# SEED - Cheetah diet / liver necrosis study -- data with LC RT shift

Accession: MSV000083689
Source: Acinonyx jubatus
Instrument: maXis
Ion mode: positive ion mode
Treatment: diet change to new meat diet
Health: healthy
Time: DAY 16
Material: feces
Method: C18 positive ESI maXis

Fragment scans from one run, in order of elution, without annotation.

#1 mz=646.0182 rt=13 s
214.9167 999
474.8316 660
232.9272 587
344.8746 587
492.8443 515
380.8978 460
250.9391 428
362.8846 424
644.0082 179
604.7881 174
510.8550 131
622.8013 127
458.8515 114
478.8297 98
476.8629 91
158.9295 85
346.9025 84
494.8739 72

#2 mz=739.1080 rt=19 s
118.0856 999
622.0295 364
101.0591 273
100.0750 120
623.0308 58
119.0883 49
120.0905 17
624.0356 17
540.0038 13
393.9693 13
162.0509 11

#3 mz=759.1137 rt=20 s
622.0289 999
121.0643 365
138.0906 147
623.0295 115
624.0347 29
162.0480 27
540.0041 22
122.0648 18
80.9479 16
140.0667 16
623.9898 12
477.9864 11
558.0164 11
644.0091 11
91.0553 10
136.0666 10
729.1070 10

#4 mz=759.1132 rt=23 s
622.0291 999
121.0644 349
623.0334 152
138.0907 151
122.0675 36
540.0057 25
624.0317 20
477.9872 11

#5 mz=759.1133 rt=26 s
622.0275 999
121.0645 378
623.0359 160
138.0900 120
122.0687 39
540.0109 34
176.0647 16
624.0403 15
477.9920 13
291.0650 12

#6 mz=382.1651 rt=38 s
184.0272 999
202.0381 948
220.0487 342
283.0957 170
203.0422 108
156.0322 92
84.9589 91
138.0230 80
185.0317 68
174.0427 53
301.1066 36
255.1015 35
221.0527 23
204.0401 19
192.0516 19
284.0994 15
206.0322 12
166.0548 11

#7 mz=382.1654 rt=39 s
202.0379 999
184.0277 856
220.0491 313
283.0950 165
156.0318 92
138.0219 84
84.9588 81
174.0443 76
185.0306 54
301.1087 52
203.0392 43
192.0546 36
255.1006 24
284.1028 22
221.0546 18
204.0354 18
225.0525 14
186.0290 14

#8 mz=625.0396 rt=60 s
622.0289 999
623.0318 169
540.0068 114
477.9903 48
558.0189 38
393.9701 31
475.9953 24
455.9872 21
415.9727 18
413.9773 17
541.0090 12
331.9525 11

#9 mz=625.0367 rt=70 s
622.0291 999
623.0322 169
540.0062 126
477.9890 49
558.0162 38
475.9936 29
393.9705 27
455.9885 21
413.9763 19
331.9530 18
415.9741 16
541.0086 15
351.9583 11

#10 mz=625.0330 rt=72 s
622.0292 999
623.0315 179
540.0063 113
477.9904 45
558.0168 37
475.9937 28
393.9700 23
455.9867 21
541.0119 15
413.9774 14
415.9714 14
331.9542 13

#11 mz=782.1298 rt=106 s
144.0803 999
622.0283 241
145.0835 156
161.1077 145
623.0343 23
162.1094 16
705.9796 15
540.0019 12

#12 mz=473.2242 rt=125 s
223.0708 999
195.0754 758
116.0699 175
224.0723 170
294.1426 128
196.0787 83
322.1401 79
232.1440 32
133.0781 26
166.0483 26
323.1428 25
161.0694 25
122.0605 23
241.0776 20
213.0849 19
149.0691 18
295.1453 18
167.0840 16

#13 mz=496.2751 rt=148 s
155.0813 999
254.1492 569
226.1543 213
127.0852 145
369.2132 136
156.0846 116
227.1570 104
136.0740 61
70.0658 59
116.0678 53
245.1122 49

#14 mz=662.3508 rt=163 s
529.2769 999
402.2146 851
430.2076 683
373.1879 544
345.1937 514
530.2764 280
403.2164 213
431.2142 176
231.1096 158
472.2536 150
374.1924 130
346.1940 88
215.1342 67
432.2120 65
501.2839 59
245.1295 54
531.2825 54
116.0698 53

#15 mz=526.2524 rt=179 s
294.1088 999
365.1805 318
266.1141 301
314.1702 261
217.1171 239
295.1104 176
393.1761 168
116.0696 138
237.0861 128
173.0897 126
129.1013 80
72.0817 72
366.1871 72
169.0943 69
136.0751 68
254.1485 66
70.0634 62
199.1057 58

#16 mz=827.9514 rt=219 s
228.1344 999
341.2176 524
173.0918 473
430.2318 317
189.0845 300
558.3179 287
187.1090 252
230.1121 211
136.0744 175
211.1099 158
155.0803 140
320.1580 136
143.0798 125
193.0971 123
181.0980 115
428.1459 113
229.1523 108
415.1940 106

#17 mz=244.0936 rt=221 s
172.0864 999
198.0665 591
216.0747 295
170.0714 262
145.0744 173
200.0793 128
130.0669 128
244.0909 125
84.9593 89
199.0679 77
173.0891 68
182.0732 68
118.0644 57
140.9646 57
171.0643 53
139.0045 51
157.0630 49

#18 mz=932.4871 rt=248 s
213.1225 999
932.4882 622
438.2329 559
720.3682 388
226.1165 359
721.3798 211
214.1258 194
495.2616 153
120.0837 146
364.1653 136
439.2436 131
339.2049 123
421.2038 114
592.3144 106
136.0753 104
382.1742 89
427.2377 89
467.2636 83

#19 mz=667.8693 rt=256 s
229.1541 999
230.1562 132
169.1339 125
183.1484 78
211.1445 70
241.0926 54
70.0645 51
197.1282 51
584.2354 39
407.2669 39
549.3197 34
214.1212 32
425.2773 31
242.0833 30
635.4153 29
155.0429 28
567.1968 27
172.0732 26

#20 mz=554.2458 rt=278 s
554.2463 999
536.2368 131
537.2407 36
518.2213 31
148.0034 24
484.2496 18
500.2169 16
501.2249 14
519.2306 12
502.2637 12
538.2366 12
413.2707 10
229.1525 9
551.3954 8
395.2452 8
520.2786 6
552.2943 6
502.2260 6

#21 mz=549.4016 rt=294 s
549.4024 999
426.3246 178
531.3960 73
175.1177 63
158.0927 51
126.0216 48
184.0748 46
510.2832 40
425.3343 38
511.2834 37
505.2573 37
144.1002 35
427.3216 35
547.3274 34
265.2149 31

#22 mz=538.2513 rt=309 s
538.2512 999
520.2370 174
502.2325 165
521.2449 49
309.1284 38
503.2400 27

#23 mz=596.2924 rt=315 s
596.2931 999
578.2819 79
594.2772 44
579.2837 36
180.1015 34
580.2784 17
148.0041 12
560.2669 11
561.2709 8
468.2550 8
181.1054 7
303.1687 7
542.2514 6

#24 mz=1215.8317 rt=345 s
823.5405 999
824.5443 538
825.5463 142
821.5264 31
826.5502 30
805.5325 24
1215.8361 17
827.5349 16
437.2634 12
822.5322 12

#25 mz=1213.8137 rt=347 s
819.5092 999
820.5121 884
435.2487 350
825.5251 322
821.5153 280
826.5294 130
436.2538 92
822.5173 80
823.5079 49
837.5149 47
838.5233 43
429.2379 40
827.5256 34
1210.7791 31
824.5037 22
430.2451 17
1211.8013 14
805.5201 14

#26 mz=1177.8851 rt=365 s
357.2791 999
358.2825 262
375.2891 210
785.5928 188
786.5958 105
339.2685 53
376.2925 53
767.5825 34
359.2859 33
787.6005 29
393.3000 24
768.5852 19
340.2720 16

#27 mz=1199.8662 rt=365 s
415.2823 999
416.2858 258
807.5753 208
433.2928 129
808.5782 110
417.2886 40
434.2961 32
809.5820 31
357.2797 11

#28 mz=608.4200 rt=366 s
357.2793 999
431.2474 367
449.2581 350
358.2827 256
467.2694 159
450.2606 109
432.2513 90
413.2376 73
468.2727 49
339.2672 41
247.1699 41
275.2014 41
359.2861 39
149.1335 33
175.1475 33
195.1368 32
215.1794 32
161.1317 31

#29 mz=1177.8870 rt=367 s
357.2794 999
358.2825 354
375.2894 235
785.5930 189
786.5964 105
339.2686 83
376.2928 63
359.2856 45
767.5834 39
787.6001 28
393.3000 26
340.2724 21
768.5864 20
321.2580 12
195.1376 12
243.2102 12
357.8153 10
215.1792 10

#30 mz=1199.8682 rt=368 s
415.2824 999
416.2858 256
807.5753 177
433.2929 125
808.5790 94
413.2666 49
417.2888 41
434.2966 32
809.5822 24
414.2697 14
357.2794 13
608.4198 12

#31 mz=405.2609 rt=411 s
405.2631 999
283.2628 138
284.2611 99
254.2476 65
79.0540 42
355.2712 42

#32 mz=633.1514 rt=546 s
633.1521 999
357.0676 86
355.0670 79
358.0673 65
356.0673 58
631.4708 51
123.0400 50
346.7890 50
361.0042 50

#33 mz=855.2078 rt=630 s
855.2058 999
355.0704 429
356.0700 304
357.0686 267
223.0629 189
359.0278 159
373.0986 157
149.0446 153
372.1024 135
431.0884 117
301.0611 115
371.1017 114
299.0674 105
358.0682 102
360.0286 100
430.0913 93
285.0077 90
300.0649 75

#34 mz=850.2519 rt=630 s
355.0703 999
356.0713 348
371.0994 294
299.0625 260
359.0277 220
429.0903 215
223.0625 189
357.0677 188
281.0509 179
285.0087 176
372.1030 145
445.1213 118
300.0617 110
341.0189 105
430.0880 101
225.0461 92
149.0449 92
431.0870 86

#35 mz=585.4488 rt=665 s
585.4501 999
582.3710 212
583.3804 80
529.4050 77
123.0395 64
90.9761 62
197.0768 54
295.1552 53
237.1110 51
253.1022 47
184.8868 46
558.0090 45
195.0967 42
181.0815 39
293.1367 37
137.0552 37
340.1426 37
267.1132 35

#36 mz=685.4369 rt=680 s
685.4368 999

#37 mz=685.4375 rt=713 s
685.4363 999
226.9507 122
158.9640 95
181.0834 68
216.9237 56
683.4126 49
243.9449 48
205.0436 44
223.0910 41
237.1089 39
343.2119 36
195.1007 34
161.0172 33
283.1140 31
218.9233 31
80.9471 30
90.9759 29
138.0627 29

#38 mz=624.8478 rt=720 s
622.0291 999
623.0337 146
540.0089 121
226.9514 87
158.9639 84
216.9237 70
393.9726 34
558.0177 27
90.9768 27
541.0089 26
477.9911 25
218.9209 18
162.9989 18
195.1012 16
415.9701 15
414.9581 15
622.4207 15
371.9752 14

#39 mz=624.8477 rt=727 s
622.0289 999
623.0330 172
226.9515 136
540.0092 107
216.9223 70
158.9643 57
477.9903 43
218.9178 35
558.0239 34
393.9716 22
476.0003 22
90.9773 18
455.9876 17
457.9828 15
200.9535 15
413.9744 14
352.8978 12
80.9473 11

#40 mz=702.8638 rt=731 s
226.9514 999
158.9635 249
362.9255 148
430.9150 68
90.9759 66
294.9385 49
227.9542 40
498.8951 12

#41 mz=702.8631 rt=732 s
226.9515 999
158.9626 280
90.9764 122
280.8936 96
362.9233 83
294.9417 61
227.9559 51
282.8945 50
432.8359 42
200.9511 40
